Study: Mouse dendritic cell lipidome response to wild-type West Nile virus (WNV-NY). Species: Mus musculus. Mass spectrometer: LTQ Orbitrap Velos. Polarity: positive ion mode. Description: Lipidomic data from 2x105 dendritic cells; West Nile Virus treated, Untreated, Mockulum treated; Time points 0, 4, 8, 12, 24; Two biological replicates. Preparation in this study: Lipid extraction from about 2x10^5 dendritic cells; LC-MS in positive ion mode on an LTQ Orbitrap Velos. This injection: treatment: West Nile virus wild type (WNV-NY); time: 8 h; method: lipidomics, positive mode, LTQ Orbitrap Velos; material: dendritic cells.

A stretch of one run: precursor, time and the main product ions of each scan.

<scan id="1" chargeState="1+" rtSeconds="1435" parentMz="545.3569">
<productMz>284.356 291.302 357.304 363.345 389.443 399.350 449.323 482.463 485.256 486.278 487.718 499.305 500.349 501.273 518.478 527.253 528.304 536.450</productMz>
<height>10 9 19 8 10 9 7 12 10 7 20 8 17 11 13 100 38 9</height>
</scan>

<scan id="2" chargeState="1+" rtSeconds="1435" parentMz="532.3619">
<productMz>151.103 222.930 242.888 289.163 353.005 369.838 375.176 431.239 487.302 494.014 496.508 530.467 532.357</productMz>
<height>2 2 2 2 2 2 96 100 42 2 2 2 6</height>
</scan>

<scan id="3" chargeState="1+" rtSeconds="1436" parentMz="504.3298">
<productMz>108.046 109.862 141.056 190.140 290.901 320.139 375.175 411.072 412.047 431.237 444.267 487.304</productMz>
<height>100 6 5 5 5 5 41 15 8 26 8 9</height>
</scan>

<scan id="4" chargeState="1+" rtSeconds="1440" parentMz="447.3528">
<productMz>99.122 275.144 289.292 291.273 307.308 315.162 340.741 342.250 387.094 391.320 403.709 404.338 405.336 412.103 429.258 431.064 432.149 438.209</productMz>
<height>15 11 78 6 23 7 5 7 24 18 5 7 6 6 74 100 5 6</height>
</scan>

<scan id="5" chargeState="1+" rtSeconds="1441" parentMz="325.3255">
<productMz>108.919 111.119 121.163 129.993 165.953 219.166 307.208 312.954</productMz>
<height>60 68 69 52 56 56 100 50</height>
</scan>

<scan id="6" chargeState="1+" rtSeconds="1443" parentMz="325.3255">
<productMz>123.115 127.155 141.090 179.118 195.210 199.185 207.205 213.112 253.258 259.317 265.132 280.267 284.099 289.263 293.310 297.257 307.254 308.241</productMz>
<height>5 7 7 5 6 8 7 7 7 18 11 17 6 21 17 6 100 20</height>
</scan>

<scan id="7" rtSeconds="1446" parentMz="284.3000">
<productMz>114.099 127.121 155.184 223.006 228.102 238.273 239.215 240.155 241.199 242.194 243.307 248.242 252.301 254.249 255.297 256.263 266.274 267.322</productMz>
<height>8 20 7 34 12 10 26 11 17 27 8 19 12 10 9 100 54 32</height>
</scan>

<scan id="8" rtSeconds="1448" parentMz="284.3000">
<productMz>156.184 178.168 187.014 196.099 203.134 223.021 224.201 227.136 228.138 229.071 239.049 239.978 242.161 248.222 249.154 256.217 266.178 267.151</productMz>
<height>9 7 7 5 11 12 6 7 19 5 40 8 11 37 5 100 92 23</height>
</scan>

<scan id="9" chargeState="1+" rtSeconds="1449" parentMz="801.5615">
<productMz>219.225 485.557 544.582 545.485 546.609 547.519 559.452 560.452 573.591 708.122 717.362 728.248 728.919 738.953 757.420 783.331 784.633 792.264</productMz>
<height>100 8 15 46 24 12 27 15 23 9 8 13 9 13 9 43 48 10</height>
</scan>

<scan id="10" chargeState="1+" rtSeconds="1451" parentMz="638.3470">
<productMz>363.312 371.419 377.912 393.089 394.095 470.122 471.251 525.182 526.188 581.250 582.252 587.737 623.389 627.232</productMz>
<height>3 3 2 10 7 3 2 9 24 12 100 3 3 3</height>
</scan>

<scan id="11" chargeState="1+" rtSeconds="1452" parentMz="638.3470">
<productMz>526.300 581.292 582.283 583.205 593.570 620.525 621.417</productMz>
<height>7 18 100 9 2 7 16</height>
</scan>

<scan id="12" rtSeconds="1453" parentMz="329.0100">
<productMz>98.985 174.994 176.991 195.038 253.000 268.267</productMz>
<height>100 26 12 6 3 9</height>
</scan>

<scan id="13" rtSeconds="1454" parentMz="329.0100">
<productMz>175.007 177.042 250.989 252.133 253.071 255.242 268.328 269.197 311.037</productMz>
<height>11 5 53 3 100 3 11 2 9</height>
</scan>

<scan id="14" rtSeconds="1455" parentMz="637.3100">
<productMz>147.119 337.027 393.091 469.120 525.185 581.249 637.317</productMz>
<height>3 10 22 6 38 100 9</height>
</scan>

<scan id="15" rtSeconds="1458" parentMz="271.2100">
<productMz>137.112 147.137 151.199 155.173 159.170 173.140 197.144 199.167 203.243 209.233 211.189 213.200 215.262 227.109 229.215 239.185 253.178 257.280</productMz>
<height>8 20 6 13 6 10 26 8 5 8 21 7 30 10 19 69 100 9</height>
</scan>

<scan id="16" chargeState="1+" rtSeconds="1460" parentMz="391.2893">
<productMz>113.136 148.956 167.055 257.200 261.058 279.082 373.305 391.289</productMz>
<height>13 33 17 6 11 100 6 4</height>
</scan>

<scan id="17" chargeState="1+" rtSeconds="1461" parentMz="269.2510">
<productMz>95.099 111.097 123.073 137.167 149.142 171.221 181.138 187.207 199.202 213.177 219.269 223.254 227.185 233.241 234.229 237.240 251.232 252.246</productMz>
<height>4 5 6 6 7 5 5 6 7 20 10 3 9 49 4 52 100 4</height>
</scan>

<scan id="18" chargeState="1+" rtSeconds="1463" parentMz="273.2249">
<productMz>115.096 123.106 133.119 135.054 173.149 177.195 189.193 191.206 199.215 213.152 215.232 217.134 227.092 229.264 231.279 241.222 245.174 255.273</productMz>
<height>5 5 9 13 8 12 14 6 8 6 11 100 6 8 10 12 15 91</height>
</scan>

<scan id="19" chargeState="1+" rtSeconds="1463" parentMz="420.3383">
<productMz>171.140 203.048 255.876</productMz>
<height>100 7 6</height>
</scan>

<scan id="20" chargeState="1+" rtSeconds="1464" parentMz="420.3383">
<productMz>171.123 360.271 402.397 403.308</productMz>
<height>35 2 14 100</height>
</scan>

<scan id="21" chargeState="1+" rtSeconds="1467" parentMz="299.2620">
<productMz>109.130 137.181 183.178 197.194 199.154 207.149 211.081 225.233 231.259 239.271 243.264 254.099 257.236 267.157 268.002 271.248 281.273 282.300</productMz>
<height>7 4 8 10 12 7 8 23 8 7 29 6 7 100 8 6 49 11</height>
</scan>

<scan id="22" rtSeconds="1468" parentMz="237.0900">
<productMz>116.969 134.980 152.991 195.038</productMz>
<height>73 12 3 100</height>
</scan>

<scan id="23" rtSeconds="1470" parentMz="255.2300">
<productMz>111.148 123.152 139.123 149.102 163.171 167.136 171.159 185.108 195.172 199.119 205.229 209.179 213.199 219.185 220.187 223.149 237.208 238.213</productMz>
<height>6 8 5 9 6 7 9 11 9 15 11 12 6 34 49 56 100 76</height>
</scan>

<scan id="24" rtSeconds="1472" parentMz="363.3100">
<productMz>89.059 99.100 133.006 151.142 177.050 195.114 247.148 257.231 275.231 301.237 319.232 345.243</productMz>
<height>19 4 21 5 19 100 6 30 4 8 5 4</height>
</scan>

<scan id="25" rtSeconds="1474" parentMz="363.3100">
<productMz>89.100 107.115 133.039 149.008 151.050 177.077 195.090 247.092 257.229 275.255 301.310 319.327 345.253</productMz>
<height>24 2 22 2 5 19 100 6 29 3 9 8 5</height>
</scan>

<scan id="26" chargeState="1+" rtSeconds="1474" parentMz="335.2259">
<productMz>90.064 95.086 109.102 113.037 123.118 139.062 149.024 176.991 198.125 276.786 317.287</productMz>
<height>33 52 73 27 53 26 100 28 35 32 97</height>
</scan>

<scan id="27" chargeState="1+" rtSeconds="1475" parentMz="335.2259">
<productMz>133.127 149.064 181.193 195.244 205.197 208.807 221.269 229.271 241.177 243.225 251.241 276.175 279.330 299.240 303.379 307.218 317.345 318.261</productMz>
<height>13 10 7 25 27 8 18 10 11 18 20 7 14 12 7 9 100 21</height>
</scan>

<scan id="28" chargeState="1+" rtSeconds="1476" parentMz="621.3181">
<productMz>147.118 159.082 193.043 213.166 215.145 223.054 243.177 245.000 271.208 279.117 295.113 335.180 377.095 433.158 453.128 509.190 565.254 621.316</productMz>
<height>3 3 2 4 10 9 4 2 20 16 2 15 3 21 10 29 5 100</height>
</scan>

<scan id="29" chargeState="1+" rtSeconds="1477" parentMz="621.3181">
<productMz>215.043 222.964 241.146 243.187 271.161 279.085 335.101 377.134 433.132 453.055 509.198 565.227 565.856</productMz>
<height>6 2 7 2 13 6 18 2 12 6 44 100 4</height>
</scan>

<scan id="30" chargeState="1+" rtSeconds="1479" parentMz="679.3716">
<productMz>251.160 265.196 377.296 454.408 491.359 533.530 536.411 539.208 546.590 587.594 594.247 603.351 652.799 659.134 661.331 662.547 663.543 670.649</productMz>
<height>8 19 13 12 9 8 10 13 10 39 12 25 15 21 48 100 10 9</height>
</scan>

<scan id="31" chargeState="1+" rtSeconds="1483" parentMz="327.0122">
<productMz>98.985 133.087 174.994 233.039 251.003 309.225</productMz>
<height>100 2 21 3 3 3</height>
</scan>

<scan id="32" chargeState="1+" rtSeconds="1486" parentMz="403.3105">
<productMz>125.083 138.980 171.168 206.215 236.260 247.095 251.116 255.083 275.099 283.320 284.322 311.138 319.195 329.145 343.060 357.828 385.275 386.278</productMz>
<height>16 19 58 17 20 19 23 23 20 30 53 15 21 32 41 19 100 21</height>
</scan>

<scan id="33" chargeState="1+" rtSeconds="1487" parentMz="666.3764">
<productMz>184.075 215.147 271.209 279.118 335.181 433.157 453.127 509.190 565.254 621.317</productMz>
<height>6 2 6 8 10 4 7 38 17 100</height>
</scan>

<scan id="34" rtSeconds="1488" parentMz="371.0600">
<productMz>116.969 159.016 195.038 268.953 285.013 311.000 329.011 353.047 355.073 371.058</productMz>
<height>13 3 100 8 3 11 13 4 5 7</height>
</scan>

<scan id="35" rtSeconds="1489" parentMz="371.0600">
<productMz>129.126 133.139 147.139 195.000 241.229 259.227 268.991 295.094 308.144 310.942 313.186 328.993 330.172 353.227 355.078 355.944</productMz>
<height>7 3 4 14 4 14 3 5 2 7 2 48 2 23 100 3</height>
</scan>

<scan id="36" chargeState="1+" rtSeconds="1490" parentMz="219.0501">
<productMz>95.130 117.030 135.071 141.072 145.044 149.128 151.085 153.184 159.104 163.165 173.050 175.089 177.123 191.123 201.240</productMz>
<height>13 6 29 100 7 29 4 4 25 73 6 9 27 21 53</height>
</scan>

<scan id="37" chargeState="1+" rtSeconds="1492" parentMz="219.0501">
<productMz>95.100 105.065 121.092 135.177 137.124 140.936 159.138 163.095 177.187 201.225 203.109</productMz>
<height>8 2 16 7 9 100 4 31 3 17 3</height>
</scan>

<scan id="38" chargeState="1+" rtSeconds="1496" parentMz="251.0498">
<productMz>99.068 109.138 117.081 121.113 123.077 137.116 149.092 151.184 165.123 174.933 193.133 195.245 205.248 209.116 219.161 223.144 232.116 233.159</productMz>
<height>4 5 20 4 5 8 6 4 7 59 5 12 5 16 6 5 5 100</height>
</scan>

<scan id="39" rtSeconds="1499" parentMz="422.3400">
<productMz>171.129 172.166 173.120 377.309 404.275 405.290</productMz>
<height>11 13 7 20 11 100</height>
</scan>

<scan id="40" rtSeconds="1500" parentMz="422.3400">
<productMz>171.138 172.126 173.170 363.262 377.209 404.365 405.313</productMz>
<height>15 7 8 2 22 21 100</height>
</scan>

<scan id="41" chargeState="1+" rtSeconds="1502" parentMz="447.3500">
<productMz>99.095 141.094 148.986 166.945 197.098 255.194 289.203 307.177 383.686 388.378 389.180 391.116 401.041 402.373 412.050 429.434 430.389 431.137</productMz>
<height>35 60 15 11 15 9 100 48 9 14 13 17 10 12 22 88 44 70</height>
</scan>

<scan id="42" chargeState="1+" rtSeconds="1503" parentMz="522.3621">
<productMz>104.108 184.075 339.292 504.349 522.360</productMz>
<height>49 100 2 9 22</height>
</scan>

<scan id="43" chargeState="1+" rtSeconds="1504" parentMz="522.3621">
<productMz>184.022 462.403 477.215 478.100 504.397 505.405</productMz>
<height>21 3 3 2 100 22</height>
</scan>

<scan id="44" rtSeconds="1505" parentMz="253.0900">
<productMz>97.122 109.033 123.138 137.133 151.149 165.140 169.076 175.038 177.021 193.116 195.083 197.100 207.207 210.957 217.170 225.108 234.286 235.196</productMz>
<height>15 7 11 13 16 7 7 16 15 67 27 15 12 49 27 16 6 100</height>
</scan>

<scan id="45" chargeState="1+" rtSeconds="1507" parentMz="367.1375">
<productMz>117.147 175.102 197.029 251.155 255.158 295.177 307.273 309.068 322.163 326.200 331.396 339.210 340.232 348.669 349.288 350.278 353.935 359.806</productMz>
<height>16 16 38 12 9 8 20 43 19 10 13 15 9 24 100 11 7 12</height>
</scan>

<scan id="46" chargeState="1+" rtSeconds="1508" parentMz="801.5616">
<productMz>219.110 523.414 537.656 544.589 545.481 546.583 558.609 559.595 572.062 573.598 717.124 728.568 765.298 775.199 781.464 783.189 783.890 784.693</productMz>
<height>100 19 7 12 44 16 7 16 20 31 7 10 10 10 9 11 19 37</height>
</scan>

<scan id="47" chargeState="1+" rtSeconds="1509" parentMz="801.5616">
<productMz>203.216 219.195 544.500 545.494 546.567 559.611 572.544 573.624 728.498 739.517 743.743 751.552 758.102 769.752 773.410 781.369 783.417 784.375</productMz>
<height>12 100 6 45 9 5 16 17 13 7 8 6 12 6 5 5 34 22</height>
</scan>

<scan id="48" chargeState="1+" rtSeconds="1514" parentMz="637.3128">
<productMz>337.027 393.090 469.122 525.185 581.249 637.314</productMz>
<height>6 15 4 33 100 17</height>
</scan>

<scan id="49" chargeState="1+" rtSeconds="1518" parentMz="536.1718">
<productMz>135.118 149.046 167.057 221.086 223.066 225.044 237.221 239.096 251.019 281.054 299.065 341.020 344.979 355.072 359.032 415.041 503.110</productMz>
<height>3 47 19 7 10 2 2 6 2 45 100 7 22 4 15 45 3</height>
</scan>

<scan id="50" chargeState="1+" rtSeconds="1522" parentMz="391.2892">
<productMz>113.100 148.985 166.952 257.191 261.165 279.098 331.172 346.935 355.426 373.267 374.292</productMz>
<height>24 54 17 17 10 100 3 2 3 14 5</height>
</scan>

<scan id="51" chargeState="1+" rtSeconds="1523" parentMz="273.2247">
<productMz>135.175 161.162 163.110 173.210 177.155 185.178 187.205 191.243 199.139 201.223 203.204 213.170 215.155 217.225 245.228 255.262 256.011 258.096</productMz>
<height>8 7 8 14 6 6 4 7 14 12 8 10 11 42 32 100 6 5</height>
</scan>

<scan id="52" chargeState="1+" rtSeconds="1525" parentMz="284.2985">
<productMz>85.068 125.040 170.221 186.984 222.921 224.202 226.119 228.239 234.217 239.142 240.168 243.161 248.241 249.033 252.167 256.275 266.159 267.218</productMz>
<height>6 8 12 18 33 10 7 12 7 29 9 11 43 11 13 100 97 40</height>
</scan>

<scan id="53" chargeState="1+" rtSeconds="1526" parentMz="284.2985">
<productMz>127.133 158.176 164.197 170.157 223.121 224.203 226.260 228.252 239.230 242.192 248.280 249.290 252.210 256.266 266.311 267.253 269.772 276.199</productMz>
<height>18 70 8 10 9 11 7 10 42 14 31 8 12 73 100 20 9 8</height>
</scan>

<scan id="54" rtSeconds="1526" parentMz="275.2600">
<productMz>98.976 105.035 105.071 109.102 116.969 123.121 128.955 135.181 163.047 169.033 177.166 197.062 217.198 237.103 257.193 257.230 258.087</productMz>
<height>33 61 34 23 37 17 29 14 17 26 20 32 18 13 27 100 12</height>
</scan>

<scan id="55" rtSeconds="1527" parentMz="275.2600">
<productMz>107.112 121.107 137.118 147.143 149.153 169.141 173.023 179.228 187.144 189.092 191.233 205.209 219.232 221.129 233.235 247.142 257.296 258.022</productMz>
<height>70 3 4 3 3 7 6 7 9 6 18 8 10 3 8 5 100 5</height>
</scan>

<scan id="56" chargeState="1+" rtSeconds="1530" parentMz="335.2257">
<productMz>133.053 134.930 140.878 149.110 165.072 177.137 193.062 195.012 205.126 223.031 233.166 243.229 251.202 289.252 291.294 293.256 299.284 317.217</productMz>
<height>7 8 8 32 9 13 9 44 36 25 85 11 12 9 8 11 21 100</height>
</scan>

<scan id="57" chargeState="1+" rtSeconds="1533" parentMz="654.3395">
<productMz>283.335 436.132 509.511 516.581 523.654 573.607 591.575 594.162 595.673 596.842 624.755 629.451 635.681 636.872 637.482 638.153 645.272 646.164</productMz>
<height>2 4 3 4 3 3 3 7 3 4 7 2 5 18 100 4 7 4</height>
</scan>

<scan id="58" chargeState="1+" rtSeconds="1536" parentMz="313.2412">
<productMz>91.115 205.168 225.145 227.272 239.148 241.177 242.118 253.268 257.167 259.238 267.235 269.237 271.294 277.314 281.335 295.266 296.249 304.338</productMz>
<height>5 3 5 3 8 100 2 6 5 6 3 10 4 10 18 80 4 2</height>
</scan>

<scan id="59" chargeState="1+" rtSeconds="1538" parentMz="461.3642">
<productMz>259.258 299.267 328.940 355.422 369.431 387.262 389.456 401.113 404.298 415.295 417.205 418.478 420.141 431.904 433.231 443.278 444.330 452.815</productMz>
<height>8 6 8 6 6 7 6 7 5 14 19 7 8 10 10 100 30 6</height>
</scan>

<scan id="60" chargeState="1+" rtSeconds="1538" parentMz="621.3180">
<productMz>147.118 159.082 193.043 213.166 215.145 223.054 241.199 243.177 271.209 279.117 295.114 335.181 377.096 433.159 453.127 509.190 565.254 621.316</productMz>
<height>3 3 3 3 10 10 2 4 20 17 2 15 3 22 11 31 4 100</height>
</scan>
